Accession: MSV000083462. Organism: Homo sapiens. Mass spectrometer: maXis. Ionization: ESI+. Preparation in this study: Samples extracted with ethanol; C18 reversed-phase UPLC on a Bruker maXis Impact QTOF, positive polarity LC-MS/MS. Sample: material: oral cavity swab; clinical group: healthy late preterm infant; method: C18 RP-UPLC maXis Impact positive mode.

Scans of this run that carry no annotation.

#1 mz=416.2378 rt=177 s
Peak m/z	416.237	242.149	233.084	217.132	216.128	202.113	176.096	159.070	149.062	145.054	123.120	115.041	105.038	102.096	84.084	81.072
relative abundance	0.243	0.063	0.066	0.105	1.000	0.351	0.045	0.228	0.054	0.106	0.273	0.066	0.047	0.081	0.062	0.053

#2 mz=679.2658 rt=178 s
Peak m/z	366.148	365.144	338.115	337.113
relative abundance	0.245	1.000	0.106	0.570

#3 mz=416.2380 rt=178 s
Peak m/z	416.240	228.128	217.130	216.129	203.116	202.112	177.117	162.081	159.069	149.065	145.052	133.090	123.120	115.041	105.037	102.094	99.049	89.062
relative abundance	0.169	0.075	0.048	0.515	0.129	1.000	0.060	0.053	0.177	0.069	0.317	0.223	0.310	0.079	0.068	0.087	0.054	0.270

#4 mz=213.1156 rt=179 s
Peak m/z	196.101	195.096	193.045	187.070	167.075	152.053	149.064	135.087	133.068	123.050	107.089	107.053	106.041	105.037	103.056	95.052	91.058	77.041
relative abundance	0.141	1.000	0.068	0.050	0.322	0.054	0.473	0.069	0.068	0.113	0.066	0.212	0.120	0.890	0.087	0.090	0.058	0.069

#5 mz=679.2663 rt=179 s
Peak m/z	367.149	366.149	365.145	338.116	337.113
relative abundance	0.042	0.255	1.000	0.095	0.523

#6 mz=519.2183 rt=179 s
Peak m/z	337.111	321.140	303.131	279.128	214.120	213.117	196.107	195.107	181.090	168.077	167.075	163.079	145.053	127.041	109.031	103.042	99.047	85.031
relative abundance	0.263	0.115	0.095	0.087	0.128	0.875	0.082	0.650	0.152	0.122	0.865	0.461	0.594	1.000	0.080	0.454	0.116	0.154

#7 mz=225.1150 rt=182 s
Peak m/z	225.114	165.059	163.032	149.101	149.065	145.024	133.102	121.104	121.032	109.104	107.087	105.072	105.036	99.047	95.091	95.050	93.073	91.058
relative abundance	0.055	0.223	0.057	0.109	0.056	0.051	0.108	0.073	1.000	0.081	0.051	0.086	0.062	0.389	0.051	0.050	0.070	0.092

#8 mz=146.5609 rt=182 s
Peak m/z	105.037	95.053	91.058	77.041
relative abundance	1.000	0.210	0.055	0.192

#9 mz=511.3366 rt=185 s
Peak m/z	268.165	267.163	265.147	235.089
relative abundance	0.157	1.000	0.277	0.081

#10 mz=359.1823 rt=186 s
Peak m/z	285.071	253.102	235.089	234.078	233.074	217.080	215.064	211.076	203.062	199.069	197.024	181.058	164.082	163.080	161.061	137.061	106.040	105.037
relative abundance	0.048	0.047	0.277	0.054	0.196	0.238	0.142	0.053	0.065	0.123	0.046	0.062	0.145	1.000	0.078	0.070	0.094	0.920

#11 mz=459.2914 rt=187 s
Peak m/z	251.139	233.083	178.122	177.116	149.063	134.093	133.090	107.073	105.037	90.065	89.062	87.048
relative abundance	0.041	0.059	0.043	0.198	0.100	0.067	1.000	0.043	0.070	0.056	0.845	0.040

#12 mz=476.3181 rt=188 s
Peak m/z	297.157	280.147	279.145	267.164	265.148	261.119	260.119	249.119	237.098	233.082	225.098	216.128	212.085	211.081	177.117	133.089	123.119	89.063
relative abundance	0.131	0.210	1.000	0.144	0.184	0.098	0.413	0.080	0.102	0.147	0.178	0.153	0.071	0.460	0.248	0.672	0.094	0.593
